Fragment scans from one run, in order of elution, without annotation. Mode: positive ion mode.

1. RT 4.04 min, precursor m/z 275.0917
87.927 : 15; 107.072 : 17; 125.092 : 11; 145.015 : 11; 148.988 : 100; 149.028 : 19; 149.170 : 5; 150.985 : 10; 157.102 : 13; 159.973 : 8; 191.143 : 9; 197.126 : 6; 197.987 : 17; 220.832 : 9; 233.126 : 13; 239.165 : 13; 275.093 : 38

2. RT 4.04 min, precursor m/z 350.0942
183.073 : 12; 201.080 : 12; 217.967 : 13; 219.089 : 30; 220.091 : 14; 235.058 : 17; 235.078 : 15; 237.095 : 20; 257.100 : 12; 281.043 : 11; 291.049 : 12; 309.063 : 33; 320.146 : 16; 327.079 : 100; 328.081 : 13; 329.066 : 12; 343.055 : 13; 350.094 : 25

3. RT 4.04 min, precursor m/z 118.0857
117.977 : 14; 117.994 : 11; 118.086 : 100; 118.115 : 12; 118.160 : 8

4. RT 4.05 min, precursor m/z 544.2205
140.066 : 69; 148.983 : 45; 177.105 : 35; 237.101 : 34; 275.089 : 100; 277.121 : 40; 281.957 : 34; 309.060 : 37; 340.959 : 40; 394.000 : 46; 423.235 : 42; 435.066 : 46; 498.492 : 40; 498.978 : 34; 503.117 : 40; 507.494 : 50; 510.007 : 45; 520.046 : 55

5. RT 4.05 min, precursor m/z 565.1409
150.990 : 45; 183.064 : 39; 190.191 : 38; 219.095 : 37; 243.154 : 46; 275.086 : 44; 277.094 : 51; 290.991 : 39; 297.076 : 100; 298.070 : 33; 303.058 : 67; 317.045 : 33; 368.924 : 46; 459.147 : 33; 493.129 : 42; 549.169 : 39; 563.227 : 62; 565.141 : 58

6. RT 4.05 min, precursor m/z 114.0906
94.042 : 22; 114.090 : 100

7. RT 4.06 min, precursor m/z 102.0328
79.019 : 100; 79.893 : 7; 84.957 : 33; 88.022 : 70; 89.865 : 8; 97.024 : 14; 97.089 : 4; 100.031 : 19

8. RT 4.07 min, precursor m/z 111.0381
87.002 : 55; 96.008 : 66; 97.028 : 50; 98.012 : 24; 99.012 : 100; 100.014 : 62

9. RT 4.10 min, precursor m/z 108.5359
80.995 : 31; 92.053 : 18; 93.339 : 4; 97.515 : 17; 98.512 : 100

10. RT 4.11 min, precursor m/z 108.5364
86.503 : 11; 87.001 : 21; 89.504 : 4; 90.946 : 7; 96.009 : 12; 97.515 : 22; 98.511 : 100; 100.601 : 3; 106.533 : 12

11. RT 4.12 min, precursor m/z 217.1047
107.085 : 13; 128.950 : 23; 131.980 : 50; 135.115 : 34; 157.080 : 32; 159.009 : 79; 163.116 : 21; 183.132 : 8; 191.052 : 48; 199.121 : 20; 204.052 : 44; 217.103 : 100

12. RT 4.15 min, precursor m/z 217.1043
123.079 : 47; 136.929 : 19; 153.089 : 29; 163.091 : 14; 191.066 : 27; 201.146 : 48; 217.101 : 100

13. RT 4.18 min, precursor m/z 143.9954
83.084 : 44; 84.964 : 90; 91.020 : 82; 102.032 : 100; 104.048 : 81; 111.042 : 66; 115.075 : 75; 122.019 : 76; 125.983 : 78

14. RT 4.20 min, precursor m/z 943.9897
176.067 : 41; 291.117 : 35; 297.237 : 21; 348.794 : 44; 371.055 : 26; 402.127 : 23; 553.125 : 23; 605.174 : 30; 608.867 : 21; 686.869 : 23; 699.016 : 23; 709.716 : 19; 760.948 : 23; 768.970 : 36; 775.013 : 25; 805.949 : 38; 922.017 : 29; 943.984 : 100

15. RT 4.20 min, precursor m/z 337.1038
82.025 : 39; 125.028 : 37; 155.063 : 38; 194.936 : 39; 232.110 : 52; 236.040 : 25; 278.184 : 31; 279.193 : 40; 297.176 : 29; 317.127 : 36; 319.286 : 31; 337.107 : 100

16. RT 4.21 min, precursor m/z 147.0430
96.993 : 29; 103.053 : 40; 116.022 : 34; 118.063 : 41; 128.062 : 51; 130.009 : 71; 133.910 : 21; 147.045 : 100

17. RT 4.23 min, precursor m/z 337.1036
101.062 : 32; 157.030 : 49; 212.930 : 34; 251.312 : 34; 276.145 : 34; 278.184 : 30; 290.198 : 11; 291.090 : 31; 299.015 : 40; 325.174 : 52; 337.104 : 100

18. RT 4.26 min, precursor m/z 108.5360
81.937 : 61; 86.006 : 100; 87.003 : 83; 98.016 : 21; 106.884 : 54

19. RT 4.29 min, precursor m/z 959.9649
140.066 : 72; 257.113 : 68; 375.217 : 64; 437.350 : 79; 480.946 : 74; 545.433 : 98; 575.199 : 92; 588.791 : 77; 590.567 : 77; 638.842 : 94; 731.472 : 68; 794.818 : 79; 850.502 : 75; 902.162 : 83; 918.959 : 74; 920.840 : 92; 923.013 : 100; 959.964 : 64

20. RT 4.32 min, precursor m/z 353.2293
85.102 : 49; 193.014 : 36; 217.850 : 4; 233.147 : 28; 251.038 : 26; 258.892 : 22; 304.184 : 32; 310.236 : 44; 311.035 : 32; 351.088 : 40; 351.211 : 39; 353.229 : 100

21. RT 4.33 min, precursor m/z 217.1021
175.113 : 26; 176.933 : 28; 182.130 : 31; 194.983 : 34; 199.060 : 44; 217.104 : 100

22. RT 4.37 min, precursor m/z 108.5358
90.945 : 43; 98.016 : 100; 100.952 : 40

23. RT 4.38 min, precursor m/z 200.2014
109.100 : 98; 127.114 : 69; 128.948 : 64; 130.995 : 47; 149.033 : 35; 156.137 : 59; 158.003 : 64; 158.956 : 35; 159.953 : 51; 165.123 : 53; 176.970 : 65; 177.086 : 93; 180.072 : 72; 187.998 : 100; 189.082 : 30; 190.041 : 74

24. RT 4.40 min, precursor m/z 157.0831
124.034 : 30; 126.048 : 38; 151.964 : 31; 157.085 : 100

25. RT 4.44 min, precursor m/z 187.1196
127.086 : 30; 141.054 : 28; 145.058 : 62; 145.098 : 47; 145.962 : 32; 149.940 : 29; 150.974 : 51; 158.138 : 29; 159.104 : 47; 163.113 : 60; 181.121 : 38; 187.119 : 100

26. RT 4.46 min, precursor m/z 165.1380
111.115 : 100; 138.022 : 44; 138.127 : 27; 146.108 : 50; 147.986 : 40; 165.139 : 38

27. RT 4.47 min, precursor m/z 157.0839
97.011 : 52; 106.992 : 56; 115.958 : 24; 116.854 : 13; 126.048 : 68; 139.965 : 32; 140.078 : 40; 147.057 : 50; 157.085 : 100

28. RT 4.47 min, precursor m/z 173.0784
90.027 : 30; 114.094 : 32; 115.095 : 26; 131.088 : 27; 131.104 : 26; 131.929 : 41; 132.000 : 27; 132.934 : 33; 144.988 : 38; 161.089 : 31; 173.078 : 100

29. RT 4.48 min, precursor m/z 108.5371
82.751 : 4; 87.005 : 50; 96.580 : 7; 97.514 : 18; 98.510 : 100; 98.574 : 5; 98.611 : 6

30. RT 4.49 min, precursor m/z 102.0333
79.019 : 25; 79.520 : 29; 79.662 : 15; 88.021 : 100; 88.523 : 22; 90.525 : 26; 91.178 : 6; 91.545 : 15; 97.026 : 25; 99.533 : 25

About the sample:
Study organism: Homo sapiens
Instrument: maXis
Method: UPLC-Q-TOF maXis positive mode
Material: personal beauty product
Title: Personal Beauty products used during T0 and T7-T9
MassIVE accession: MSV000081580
